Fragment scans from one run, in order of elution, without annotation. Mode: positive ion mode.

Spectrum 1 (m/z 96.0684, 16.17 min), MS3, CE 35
MZ             intensity [%]
68.050         100
68.663         35
73.129         46
96.069         79

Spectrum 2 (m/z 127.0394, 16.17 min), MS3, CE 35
MZ             intensity [%]
54.387         23
55.250         23
61.311         26
63.229         27
106.005        24
127.039        100

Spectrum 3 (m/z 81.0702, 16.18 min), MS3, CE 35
MZ             intensity [%]
53.922         100
72.329         96

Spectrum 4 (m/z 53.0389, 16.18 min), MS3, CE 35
MZ             intensity [%]
50.694         64
50.824         100
51.215         82

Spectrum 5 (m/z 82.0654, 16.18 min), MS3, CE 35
MZ             intensity [%]
51.848         77
70.206         100

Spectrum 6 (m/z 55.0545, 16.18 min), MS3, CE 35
MZ             intensity [%]
53.779         100
55.072         95
55.530         99

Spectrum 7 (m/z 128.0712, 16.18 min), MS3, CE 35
MZ             intensity [%]
57.764         98
59.315         100

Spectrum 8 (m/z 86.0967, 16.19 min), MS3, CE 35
MZ             intensity [%]
50.905         92
53.876         68
54.519         79
55.495         79
56.397         100
56.917         92
61.597         73
62.572         67
63.362         76
63.370         77
72.460         92
73.126         100

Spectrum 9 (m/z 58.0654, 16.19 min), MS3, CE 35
MZ             intensity [%]
50.193         81
50.915         87
51.652         100
54.668         76
54.830         79
55.226         88

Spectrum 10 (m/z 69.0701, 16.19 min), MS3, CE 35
MZ             intensity [%]
54.719         84
55.082         94
56.586         83
60.076         89
61.392         76
61.906         72
62.991         82
63.958         78
64.888         76
65.087         90
65.400         78
66.920         81
67.259         100

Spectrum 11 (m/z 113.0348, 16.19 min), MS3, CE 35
MZ             intensity [%]
55.708         84
59.004         93
63.294         92
67.181         98
70.026         87
71.686         91
86.764         92
88.044         85
91.949         85
98.897         87
100.196        84
102.852        100
107.196        85
108.215        93

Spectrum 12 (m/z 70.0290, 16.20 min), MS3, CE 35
MZ             intensity [%]
50.687         100
60.714         100

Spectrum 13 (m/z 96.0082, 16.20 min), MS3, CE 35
MZ             intensity [%]
50.095         92
52.463         88
53.341         88
55.389         89
55.421         86
58.145         90
59.470         88
64.531         100
66.600         96
68.221         88
70.081         90
74.450         96
79.897         88
82.848         97

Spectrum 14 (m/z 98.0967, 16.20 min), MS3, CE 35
MZ             intensity [%]
56.689         29
70.065         46
91.796         34
98.097         100

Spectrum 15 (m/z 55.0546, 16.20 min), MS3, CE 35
MZ             intensity [%]
54.881         100

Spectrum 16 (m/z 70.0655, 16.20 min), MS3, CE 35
MZ             intensity [%]
56.953         84
57.331         100

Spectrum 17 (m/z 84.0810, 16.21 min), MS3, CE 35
MZ             intensity [%]
55.055         9
56.050         56
82.064         7
84.081         100

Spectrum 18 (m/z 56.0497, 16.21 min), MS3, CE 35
MZ             intensity [%]
50.219         87
51.521         100
52.089         86
52.234         87

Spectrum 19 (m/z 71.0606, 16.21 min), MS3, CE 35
MZ             intensity [%]
55.029         31
71.061         100

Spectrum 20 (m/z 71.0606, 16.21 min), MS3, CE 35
MZ             intensity [%]
56.037         46
58.911         34
71.061         100

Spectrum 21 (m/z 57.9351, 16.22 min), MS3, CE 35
MZ             intensity [%]
51.505         33
51.586         36
53.084         37
53.089         35
55.043         37
55.837         36
56.031         45
57.935         100

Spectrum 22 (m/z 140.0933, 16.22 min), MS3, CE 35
MZ             intensity [%]
54.015         64
69.960         66
86.004         59
97.042         73
140.093        100

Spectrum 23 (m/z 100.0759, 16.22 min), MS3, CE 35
MZ             intensity [%]
56.050         41
100.076        100

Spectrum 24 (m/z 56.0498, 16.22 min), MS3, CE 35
MZ             intensity [%]
51.868         36
56.050         100

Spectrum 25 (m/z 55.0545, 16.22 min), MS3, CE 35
MZ             intensity [%]
51.399         100

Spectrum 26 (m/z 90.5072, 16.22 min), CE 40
MZ             intensity [%]
56.965         13
57.935         100
72.081         49

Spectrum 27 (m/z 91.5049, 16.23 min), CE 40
MZ             intensity [%]
59.931         100
63.765         28
74.146         23
89.002         29

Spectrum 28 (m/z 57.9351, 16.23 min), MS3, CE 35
MZ             intensity [%]
51.238         100

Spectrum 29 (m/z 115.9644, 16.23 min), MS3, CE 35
MZ             intensity [%]
69.850         96
84.420         100

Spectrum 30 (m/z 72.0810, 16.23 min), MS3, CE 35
MZ             intensity [%]
50.278         78
51.289         76
51.441         87
52.827         82
56.800         100
59.690         87
60.412         76
61.877         89
62.909         81
62.939         81
65.516         90
66.017         93
68.068         94
68.837         95

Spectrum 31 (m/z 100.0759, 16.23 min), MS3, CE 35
MZ             intensity [%]
51.748         18
55.529         17
56.050         35
100.076        100

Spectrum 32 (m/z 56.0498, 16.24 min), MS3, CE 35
MZ             intensity [%]
50.222         59
50.871         70
53.711         65
56.050         100

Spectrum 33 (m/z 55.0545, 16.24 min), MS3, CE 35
MZ             intensity [%]
50.514         100
52.140         92

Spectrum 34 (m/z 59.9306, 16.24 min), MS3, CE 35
MZ             intensity [%]
51.136         100
51.259         76
54.179         76
55.005         92

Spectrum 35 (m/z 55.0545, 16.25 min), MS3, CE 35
MZ             intensity [%]
50.574         100
52.716         100

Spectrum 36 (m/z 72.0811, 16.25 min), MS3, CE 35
MZ             intensity [%]
55.055         34
56.050         29
57.058         32
72.081         100

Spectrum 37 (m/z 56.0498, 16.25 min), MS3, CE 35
MZ             intensity [%]
50.243         90
51.258         95
51.677         100
52.087         91
53.993         91
54.473         89

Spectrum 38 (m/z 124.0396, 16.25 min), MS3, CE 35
MZ             intensity [%]
56.893         10
78.034         31
80.050         54
96.044         14
124.040        100

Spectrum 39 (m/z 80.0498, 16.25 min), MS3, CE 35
MZ             intensity [%]
53.039         11
70.066         4
80.050         100

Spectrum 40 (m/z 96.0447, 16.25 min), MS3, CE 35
MZ             intensity [%]
50.390         8
68.050         9
75.009         10
78.034         18
96.045         100

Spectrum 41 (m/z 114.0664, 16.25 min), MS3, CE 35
MZ             intensity [%]
50.119         95
55.454         84
56.852         88
57.904         87
61.263         97
63.601         86
66.754         99
67.264         83
68.167         98
82.816         90
94.141         87
96.186         100
96.953         89
107.528        87

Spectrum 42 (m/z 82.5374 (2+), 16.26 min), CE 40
MZ             intensity [%]
56.965         97
89.201         93
127.747        100
127.901        95

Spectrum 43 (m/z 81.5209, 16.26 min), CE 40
MZ             intensity [%]
53.039         11
54.034         8
56.965         100
79.054         8

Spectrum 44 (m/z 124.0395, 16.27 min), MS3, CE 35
MZ             intensity [%]
51.895         10
53.039         12
55.000         10
78.034         40
80.050         52
83.060         12
90.401         12
96.044         15
124.039        100

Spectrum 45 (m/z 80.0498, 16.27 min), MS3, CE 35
MZ             intensity [%]
53.039         17
80.050         100

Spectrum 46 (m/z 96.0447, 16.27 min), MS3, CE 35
MZ             intensity [%]
54.103         11
63.123         8
64.471         9
68.050         14
72.133         9
78.034         21
90.541         10
96.045         100

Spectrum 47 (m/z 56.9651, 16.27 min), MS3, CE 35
MZ             intensity [%]
50.518         32
51.165         32
51.743         35
52.426         40
53.112         36
53.119         34
53.741         32
56.965         100

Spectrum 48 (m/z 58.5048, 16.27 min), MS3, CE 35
MZ             intensity [%]
51.078         86
51.933         91
52.671         100

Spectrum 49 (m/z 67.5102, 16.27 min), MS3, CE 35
MZ             intensity [%]
50.584         76
52.045         94
53.884         70
54.463         80
57.348         92
61.902         100
62.006         71
62.421         96
65.388         98

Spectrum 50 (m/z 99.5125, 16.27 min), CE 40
MZ             intensity [%]
52.298         80
56.285         75
57.045         100
74.783         85
91.383         82
93.515         84

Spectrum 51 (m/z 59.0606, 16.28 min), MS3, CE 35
MZ             intensity [%]
59.061         100

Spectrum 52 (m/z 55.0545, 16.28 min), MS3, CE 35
MZ             intensity [%]
50.632         84
50.917         91
50.930         100
52.182         98
52.522         84

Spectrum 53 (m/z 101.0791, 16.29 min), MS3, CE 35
MZ             intensity [%]
51.666         98
52.267         85
53.304         89
57.557         85
57.934         95
67.969         85
68.676         84
69.471         90
69.981         89
71.947         89
74.743         83
80.332         98
82.122         97
95.129         100

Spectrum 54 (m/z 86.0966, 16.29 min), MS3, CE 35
MZ             intensity [%]
62.331         90
84.585         100

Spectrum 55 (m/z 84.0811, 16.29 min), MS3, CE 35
MZ             intensity [%]
58.855         100

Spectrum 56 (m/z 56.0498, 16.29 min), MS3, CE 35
MZ             intensity [%]
51.831         80
51.837         68
51.917         100
53.175         80
53.444         70
53.517         71
53.524         79
53.554         81

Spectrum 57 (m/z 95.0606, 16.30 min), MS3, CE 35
MZ             intensity [%]
54.034         14
68.050         15
82.471         9
95.060         100

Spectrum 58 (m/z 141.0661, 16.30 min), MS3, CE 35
MZ             intensity [%]
65.175         81
95.062         93
96.069         100
141.067        85

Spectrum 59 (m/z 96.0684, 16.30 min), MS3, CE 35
MZ             intensity [%]
50.257         57
54.034         93
55.042         64
58.958         56
68.050         100
77.501         69
96.068         96

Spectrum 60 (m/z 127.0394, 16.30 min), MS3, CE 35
MZ             intensity [%]
74.580         30
86.730         25
127.040        100

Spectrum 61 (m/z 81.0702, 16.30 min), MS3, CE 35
MZ             intensity [%]
51.075         98
52.300         87
53.464         88
53.982         92
58.861         83
62.216         93
63.657         100
63.979         87
66.146         96
69.089         91
69.279         81
74.443         82
74.547         78
75.544         100

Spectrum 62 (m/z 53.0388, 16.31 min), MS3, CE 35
MZ             intensity [%]
50.701         99
51.043         100

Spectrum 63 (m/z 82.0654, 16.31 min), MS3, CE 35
MZ             intensity [%]
50.522         87
51.967         95
52.258         92
53.824         90
55.953         79
56.770         80
57.672         78
60.693         86
61.673         77
64.829         82
68.754         74
71.529         88
75.817         100
75.881         80

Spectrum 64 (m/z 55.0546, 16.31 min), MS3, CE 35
MZ             intensity [%]
52.514         100

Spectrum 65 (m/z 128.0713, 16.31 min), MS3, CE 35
MZ             intensity [%]
60.235         91
95.892         100

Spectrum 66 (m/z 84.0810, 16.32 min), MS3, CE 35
MZ             intensity [%]
55.055         8
56.050         62
62.365         5
72.079         4
82.066         4
84.081         100

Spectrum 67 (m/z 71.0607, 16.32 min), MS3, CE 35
MZ             intensity [%]
55.030         37
71.061         100

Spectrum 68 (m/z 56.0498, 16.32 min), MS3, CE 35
MZ             intensity [%]
52.410         100

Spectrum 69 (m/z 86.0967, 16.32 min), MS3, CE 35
MZ             intensity [%]
50.939         84
51.843         91
53.461         96
55.144         89
59.814         95
63.374         96
66.599         99
67.167         84
67.616         95
73.006         81
75.979         87
76.491         100
78.413         92
83.247         90

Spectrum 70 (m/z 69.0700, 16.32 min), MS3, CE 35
MZ             intensity [%]
58.778         100

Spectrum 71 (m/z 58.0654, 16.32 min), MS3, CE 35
MZ             intensity [%]
50.046         77
50.702         100
51.366         83
52.031         68
53.990         69
54.199         97
54.206         86

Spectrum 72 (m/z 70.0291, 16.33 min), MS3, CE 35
MZ             intensity [%]
63.764         100

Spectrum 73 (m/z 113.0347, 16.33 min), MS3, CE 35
MZ             intensity [%]
56.254         100

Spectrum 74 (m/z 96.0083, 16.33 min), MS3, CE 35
MZ             intensity [%]
57.601         100
59.732         89
60.461         96
60.983         94

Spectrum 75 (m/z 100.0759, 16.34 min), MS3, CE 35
MZ             intensity [%]
56.050         31
76.955         13
100.075        100

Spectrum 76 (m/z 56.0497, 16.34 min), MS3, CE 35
MZ             intensity [%]
50.515         45
52.521         43
52.826         37
56.050         100

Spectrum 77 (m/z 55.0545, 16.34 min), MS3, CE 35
MZ             intensity [%]
53.150         100

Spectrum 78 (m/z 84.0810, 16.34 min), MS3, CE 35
MZ             intensity [%]
55.055         9
56.050         63
63.530         4
84.081         100

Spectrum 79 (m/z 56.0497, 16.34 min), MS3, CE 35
MZ             intensity [%]
51.267         91
51.983         95
51.989         85
52.125         100
53.320         80
54.003         81

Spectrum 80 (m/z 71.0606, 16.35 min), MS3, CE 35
MZ             intensity [%]
56.037         53
71.061         100

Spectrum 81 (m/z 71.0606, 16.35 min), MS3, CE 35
MZ             intensity [%]
55.029         32
71.061         100

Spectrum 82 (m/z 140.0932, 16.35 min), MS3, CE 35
MZ             intensity [%]
57.513         62
70.694         65
71.061         100
90.746         65
94.469         70
136.280        71

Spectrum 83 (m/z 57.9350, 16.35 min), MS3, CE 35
MZ             intensity [%]
50.274         36
51.040         36
51.734         42
51.894         36
52.045         37
54.272         41
55.050         35
57.935         100

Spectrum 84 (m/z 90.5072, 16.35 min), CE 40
MZ             intensity [%]
56.965         12
57.935         100
72.081         57

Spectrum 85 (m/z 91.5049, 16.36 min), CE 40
MZ             intensity [%]
53.505         23
58.298         17
59.280         17
59.931         100
68.728         17
88.538         16

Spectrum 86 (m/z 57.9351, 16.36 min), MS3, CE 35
MZ             intensity [%]
51.198         89
52.423         92
52.479         96
55.870         100

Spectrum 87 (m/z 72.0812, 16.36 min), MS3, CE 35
MZ             intensity [%]
50.293         95
50.834         83
51.781         82
54.088         95
59.004         83
61.421         88
65.003         100
65.601         94
65.741         96
68.719         78

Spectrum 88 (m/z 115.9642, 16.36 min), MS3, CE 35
MZ             intensity [%]
54.753         95
56.208         86
58.938         86
59.088         82
61.156         81
64.529         80
65.907         95
75.475         82
77.067         80
78.489         82
78.924         82
80.136         100
88.571         86
91.188         84

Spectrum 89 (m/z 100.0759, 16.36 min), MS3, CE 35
MZ             intensity [%]
56.050         25
61.032         15
70.204         16
84.996         16
100.076        100

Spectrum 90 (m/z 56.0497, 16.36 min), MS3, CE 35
MZ             intensity [%]
51.005         47
53.201         57
53.707         47
56.050         100

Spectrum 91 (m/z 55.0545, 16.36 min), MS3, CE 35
MZ             intensity [%]
50.492         90
51.285         100
51.536         93

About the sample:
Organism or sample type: Homo sapiens
Instrument: Thermo Fusion Tribrid Orbitrap
Extract: 80% methanol with 0.1% formic acid
Material: feces
This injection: chromatography: Reversed phase; BEH C18 column (2.1 × 100 mm, 1.7 µm particle size; ); treatment: defined diet
Study: Global profiling for human feces
